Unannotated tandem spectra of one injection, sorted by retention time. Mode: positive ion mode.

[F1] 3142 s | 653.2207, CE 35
+++ >50% | 271.153 520.211 272.098
++ 10-50% | 519.314 521.230 273.171 379.268
+ <10% | 566.188 378.371 434.100 313.102 380.254 634.394 635.343 433.100 323.267 476.168 404.241

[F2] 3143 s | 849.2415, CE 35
+++ >50% | 519.189 831.363
++ 10-50% | 271.093 787.320
+ <10% | 565.224 830.165 583.207 813.515 433.154 812.281 475.086 763.228 804.973 517.182 823.926 600.863 557.279 313.264

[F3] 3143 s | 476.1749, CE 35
+++ >50% | 211.036
++ 10-50% | 319.130 440.990 170.124 459.177 423.115 179.021
+ <10% | 458.501 405.176 155.082 457.481 301.267 249.090 466.264 223.153 146.892 237.023 411.132

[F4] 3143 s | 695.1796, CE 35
+++ >50% | 315.148 563.158
++ 10-50% | 316.147
+ <10% | 564.244 299.082 447.175 609.167 300.182 519.148 477.121 677.318 678.362 651.325 271.121 357.175

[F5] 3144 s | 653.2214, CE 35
+++ >50% | 271.100 520.207 272.037
++ 10-50% | 519.339 521.218 273.217
+ <10% | 379.301 566.138 434.167 635.342 378.269 634.331 380.372 404.207 609.398 433.125 502.074 311.146

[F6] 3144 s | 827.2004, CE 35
+++ >50% | 519.143 271.068
+ <10% | 433.200 291.078 808.867 579.192 651.253 501.154 703.249 313.182 561.132 797.250 475.135 782.524 378.964 687.255 695.267 783.292

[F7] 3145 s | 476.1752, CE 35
+++ >50% | 211.088
++ 10-50% | 319.062 459.155 170.031 441.292
+ <10% | 405.147 179.095 458.330 154.904 423.309 422.680 457.453 301.253 146.964 182.920 467.205 429.834 209.153

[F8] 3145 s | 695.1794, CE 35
+++ >50% | 315.137 563.152
++ 10-50% | 316.119 564.262
+ <10% | 299.117 447.194 609.163 300.145 477.121 677.289 566.287 610.223 519.244 678.399 448.259 651.320

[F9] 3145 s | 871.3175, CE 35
+++ >50% | 853.525 742.314 724.496
++ 10-50% | 564.411 435.305 835.508 827.475 778.416 546.352 417.240
+ <10% | 563.603 693.146 852.521 796.438 706.361 809.526 741.178 613.283

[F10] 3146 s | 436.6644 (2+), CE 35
+++ >50% | 427.392
++ 10-50% | 363.644 372.709 362.766 371.883 299.674 308.099
+ <10% | 564.244 428.337 398.765 399.686 321.300 129.927 566.416 565.250 364.302 742.359 419.087

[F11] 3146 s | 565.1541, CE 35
+++ >50% | 271.060
++ 10-50% | 433.171
+ <10% | 435.274 547.296 403.208 489.269 546.271 436.309 386.394 418.257 417.237 257.130

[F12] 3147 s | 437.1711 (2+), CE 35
+++ >50% | 363.837 372.819
++ 10-50% | 428.067 299.739 399.836 321.265
+ <10% | 428.877 566.337 308.142 364.804 373.832 390.917 419.379 582.331 565.506 598.424 405.726 567.396

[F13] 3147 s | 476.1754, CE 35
+++ >50% | 211.012
++ 10-50% | 319.071 458.994 170.038 441.176
+ <10% | 405.193 179.141 423.193 458.180 440.482 155.112 147.060 457.437 301.189 422.428 223.115 347.305 401.153

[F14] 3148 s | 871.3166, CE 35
+++ >50% | 853.343 742.303 724.486
++ 10-50% | 564.386 435.262 827.368 796.446
+ <10% | 546.423 809.407 613.322 778.344 835.571 417.285 693.299 563.420 667.574 552.267 565.973

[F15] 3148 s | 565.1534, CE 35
+++ >50% | 271.078
++ 10-50% | 433.102
+ <10% | 435.268 403.194 547.385 546.263 436.307 417.436 489.300 386.295 257.273

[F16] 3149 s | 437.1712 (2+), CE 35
+++ >50% | 363.741 427.473 372.691
++ 10-50% | 299.630 428.373 399.673 308.138 371.909 362.829 321.166
+ <10% | 564.291 398.806 566.311 373.374 390.786 129.995 582.278 565.263

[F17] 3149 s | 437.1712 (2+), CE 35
+++ >50% | 363.834 372.829 428.003
++ 10-50% | 299.718 399.694 321.325
+ <10% | 428.854 308.122 566.334 364.802 419.246 400.349 597.476 582.215 568.340 405.909 390.629 326.887

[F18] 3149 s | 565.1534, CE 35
+++ >50% | 271.156
++ 10-50% | 433.072
+ <10% | 435.300 403.118 546.272 547.358 489.294 417.315 436.254 257.158 386.117 499.888 521.381

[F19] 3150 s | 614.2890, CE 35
+++ >50% | 596.332 595.448
++ 10-50% | 467.217 564.183 441.306 485.365 539.215 548.301 582.370 357.013 404.057 307.262 578.284 449.456 577.496 418.238 460.393 425.097

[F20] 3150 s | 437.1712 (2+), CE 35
+++ >50% | 363.587 427.425 372.729
++ 10-50% | 428.384 299.667 308.121 398.988 399.798 321.247
+ <10% | 371.826 364.305 564.215 566.361 582.246 565.340 568.340 390.803 419.173

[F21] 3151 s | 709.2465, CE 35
+++ >50% | 691.445
++ 10-50% | 647.545 690.392 459.310 679.460 664.554 433.362
+ <10% | 402.321 311.236 678.253 565.420 579.618 341.102 523.388 447.258 561.618 663.578 633.756

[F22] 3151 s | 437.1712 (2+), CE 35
+++ >50% | 363.699 372.786 428.140
++ 10-50% | 299.735 364.379 399.627 321.358 428.868
+ <10% | 308.186 566.271 400.325 419.405 567.237 390.539 405.572 598.355 597.303 274.182

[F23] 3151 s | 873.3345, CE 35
+++ >50% | 744.339 726.399 855.517 615.209
++ 10-50% | 597.339 854.426 725.616 743.337 565.324
+ <10% | 828.555 419.181 837.625 564.228 708.389 566.421 724.572 437.473 435.424

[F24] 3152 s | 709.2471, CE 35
+++ >50% | 691.495
++ 10-50% | 663.529 690.337 547.231
+ <10% | 647.439 529.304 323.196 634.625 401.258 577.314 579.255 580.277 644.056 339.790 665.378 533.434 435.012 545.647

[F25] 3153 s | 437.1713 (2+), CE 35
+++ >50% | 363.788 372.755 427.482
++ 10-50% | 428.333 299.576 308.170 362.802 399.762 321.352 371.811
+ <10% | 564.247 566.364 399.031 565.373 419.328 582.247 179.031 326.178

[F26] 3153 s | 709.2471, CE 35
+++ >50% | 691.529 692.542
++ 10-50% | 581.529 675.414 635.414 552.434 563.343 647.465 693.558 617.403 391.360 405.365 532.252
+ <10% | 666.140 564.340 674.594 600.307 546.152

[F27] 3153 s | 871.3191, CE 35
+++ >50% | 726.385 744.345 615.361 855.518
++ 10-50% | 597.348 854.538 743.486 725.613 566.231
+ <10% | 565.356 828.391 708.258 837.307 564.228 419.119 779.317 829.439 669.396

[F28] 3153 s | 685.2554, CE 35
+++ >50% | 641.341
+ <10% | 623.335 667.346 666.438 563.937 564.541 498.460 566.467 649.238 556.506 270.104 464.376

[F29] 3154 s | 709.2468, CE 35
+++ >50% | 691.578
++ 10-50% | 647.464 679.366
+ <10% | 547.643 579.317 690.406 663.247 561.632 322.208 580.533 401.452 310.314 673.476 697.311 650.028 527.334 572.914 699.765

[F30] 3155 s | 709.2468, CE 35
+++ >50% | 692.437 691.532
++ 10-50% | 693.332 552.363 675.496 581.248 546.345 647.628 532.189
+ <10% | 564.297 666.433 322.120 580.347 534.305 391.245 563.214 600.327 489.248

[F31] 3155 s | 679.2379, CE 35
+++ >50% | 550.336
++ 10-50% | 661.449
+ <10% | 532.461 660.527 635.508 503.214 631.296 328.304 405.347 323.285 643.445 321.219 406.383 417.439 517.128 625.091 633.271 288.302

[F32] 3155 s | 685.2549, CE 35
+++ >50% | 641.402
++ 10-50% | 623.430
+ <10% | 667.333 564.383 520.344 497.454 538.404 556.143 499.684 498.366 566.424 611.168 579.650 479.446 666.489 503.168 555.467

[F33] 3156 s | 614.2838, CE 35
+++ >50% | 596.392 595.453 357.233 564.198
++ 10-50% | 582.321 467.174 257.178 539.437 215.072 325.242 489.306 435.284 275.169 583.273 485.264 453.439 289.223 546.286

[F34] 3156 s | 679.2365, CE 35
+++ >50% | 550.386
++ 10-50% | 661.390
+ <10% | 532.439 660.619 328.216 564.232 633.384 635.415 648.085 374.447 330.241 634.691 506.385 546.358 631.311 480.259 670.045 459.273

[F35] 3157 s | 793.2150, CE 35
+++ >50% | 519.235 271.056
++ 10-50% | 545.120
+ <10% | 433.271 774.542 664.401 775.423 313.210 762.448 597.171 355.342 520.309 475.293 272.091 707.247 501.159 598.358 527.336

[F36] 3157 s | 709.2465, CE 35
+++ >50% | 691.502 692.444
++ 10-50% | 552.408 546.282 581.484 391.468 666.487 693.434 532.296 647.656 600.230 674.905 663.488 564.203 675.547
+ <10% | 534.416 547.240 643.425

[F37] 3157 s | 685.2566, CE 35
+++ >50% | 641.424
+ <10% | 623.310 667.355 564.390 666.699 520.411 556.401 619.977 460.249 435.234 378.272 538.338 610.526 521.346 648.190

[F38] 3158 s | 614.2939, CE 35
+++ >50% | 596.456 582.415 564.253 595.449
++ 10-50% | 257.189 357.119 539.384 325.117 435.412 467.216 485.507 289.232 215.070 343.209 460.153 538.572 548.714 577.979

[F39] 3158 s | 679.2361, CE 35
+++ >50% | 550.326
++ 10-50% | 661.460
+ <10% | 532.336 549.702 635.371 546.792 660.773 593.337 416.364 339.172 323.250 649.124 321.292 598.888 659.984 525.407 431.217 573.420

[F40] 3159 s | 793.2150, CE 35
+++ >50% | 519.140 271.075
++ 10-50% | 545.284
+ <10% | 664.325 775.419 433.232 774.491 527.369 597.289 520.103 475.289 501.213 749.528 367.271 349.251 272.159 756.305 762.280

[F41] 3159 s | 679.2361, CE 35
+++ >50% | 550.322
++ 10-50% | 551.427 661.336 662.409
+ <10% | 635.464 532.424 533.293 636.410 339.245 288.233 564.385 328.309 290.194 620.462 644.281 363.206 637.954 406.229

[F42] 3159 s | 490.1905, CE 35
+++ >50% | 225.048
++ 10-50% | 472.446 343.289 473.289 184.165 471.400 193.008 333.193 454.959
+ <10% | 344.410 169.112 480.897 445.310 315.002 444.424 284.206 419.209 326.331

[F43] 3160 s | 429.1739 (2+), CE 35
+++ >50% | 364.752 550.305 308.126
++ 10-50% | 178.982 420.375 584.253 355.879 275.669 162.016 363.899 277.243
+ <10% | 391.702 145.061 290.113 728.309 411.255 397.600 256.189

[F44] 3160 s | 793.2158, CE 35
+++ >50% | 519.136 271.094
++ 10-50% | 545.310 775.392
+ <10% | 774.344 433.177 664.478 527.205 475.294 313.294 597.209 367.240 501.072 520.245 706.559 620.574 543.203 756.237

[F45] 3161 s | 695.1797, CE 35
+++ >50% | 315.184 563.270
+ <10% | 299.119 447.219 676.372 609.121 650.393 477.208 299.996 662.351 677.419 519.274 545.298 516.331 475.321 651.366 565.440 644.316

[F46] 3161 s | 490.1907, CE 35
+++ >50% | 225.013
++ 10-50% | 472.391 343.291 184.037 193.115 473.360 333.191
+ <10% | 455.159 471.363 169.103 344.363 436.763 419.245 315.215 437.405 481.360 480.683 360.396

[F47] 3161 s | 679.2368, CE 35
+++ >50% | 550.312
++ 10-50% | 551.421 661.352 662.432
+ <10% | 532.498 533.373 635.412 620.105 604.741 503.351 406.294 648.946 548.716 546.371 328.165 636.369 325.161 531.859

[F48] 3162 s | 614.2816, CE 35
+++ >50% | 596.316
++ 10-50% | 564.357 582.361 257.091 435.372 357.138 595.434 325.135 485.400 467.375 453.237 215.163 539.353
+ <10% | 549.317 489.130 605.199 531.442 563.647

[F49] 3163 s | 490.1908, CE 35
+++ >50% | 225.025
++ 10-50% | 184.041 193.097 473.112 343.377 333.186 472.389
+ <10% | 419.094 169.083 437.039 455.128 471.493 315.171 344.286 165.131 266.090 454.453 284.171

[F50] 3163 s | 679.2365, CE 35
+++ >50% | 550.356
++ 10-50% | 661.386 551.326 662.376
+ <10% | 532.371 635.320 593.342 636.351 648.331 328.318 345.285 533.397 459.263 620.495 458.652 587.079 654.096 210.016

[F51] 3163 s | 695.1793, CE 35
+++ >50% | 315.075
++ 10-50% | 563.215
+ <10% | 299.224 676.330 677.439 519.249 662.219 609.474 447.201 651.461 477.052 565.475 644.147 516.335 548.373 475.131 650.502 566.518

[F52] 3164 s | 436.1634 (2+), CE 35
+++ >50% | 427.242
++ 10-50% | 371.821 362.818 308.158 398.855 564.286 427.864
+ <10% | 389.652 418.382 417.277 320.255 742.314 724.412 566.281 130.057 179.112 289.213 565.312

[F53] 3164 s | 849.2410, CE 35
+++ >50% | 519.167 271.077
++ 10-50% | 831.232 520.222 787.200
+ <10% | 433.177 832.357 565.176 272.129 813.333 583.275 788.250 601.229 475.239 561.083 584.208 814.277 539.191

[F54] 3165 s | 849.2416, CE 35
+++ >50% | 519.226 271.110
++ 10-50% | 831.237 787.320
+ <10% | 830.465 583.133 565.340 433.193 813.513 601.244 812.771 763.260 561.272 475.293 719.228 313.136 539.162 537.448

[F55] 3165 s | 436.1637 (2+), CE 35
+++ >50% | 427.342
++ 10-50% | 371.739 362.776 564.244 308.120 398.732
+ <10% | 389.682 724.389 418.338 742.352 320.154 566.291 417.288 399.407 130.072 552.151 307.397 179.057

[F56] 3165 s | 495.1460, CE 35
+++ >50% | 451.221
+ <10% | 409.253 247.156 271.113 227.078 433.297 477.316 480.166 289.029 476.376

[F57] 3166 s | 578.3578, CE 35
+++ >50% | 248.099
++ 10-50% | 331.288 177.053
+ <10% | 345.188 560.457 569.189 449.122 328.306 513.444 313.138 314.259 430.728 431.394

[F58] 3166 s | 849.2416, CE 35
+++ >50% | 519.160
++ 10-50% | 271.104 831.215 520.245
+ <10% | 832.365 787.217 433.185 601.252 813.470 565.256 583.338 788.253 272.015 475.107 540.446 795.411 566.117 434.414

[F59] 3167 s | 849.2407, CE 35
+++ >50% | 519.152 271.093
++ 10-50% | 831.442 583.098 787.273
+ <10% | 830.730 433.215 565.305 813.165 601.506 313.220 520.193 561.250 719.386 501.188 690.196 783.858 600.729

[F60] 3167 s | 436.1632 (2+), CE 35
+++ >50% | 427.300
++ 10-50% | 371.736 362.778 308.201 564.260 398.813
+ <10% | 389.649 418.573 320.258 724.361 742.432 417.276 566.332 130.030 179.099 398.172 282.736 298.674

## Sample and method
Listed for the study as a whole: Petroselinum crispum, blank sample
Instrument: LTQ-FT (Thermo Fisher Scientific)
Sample: treatment: cultivation shelf grown; cultivar: Paramount; tissue: root
Data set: LC-MS analysis of parsley
Accession: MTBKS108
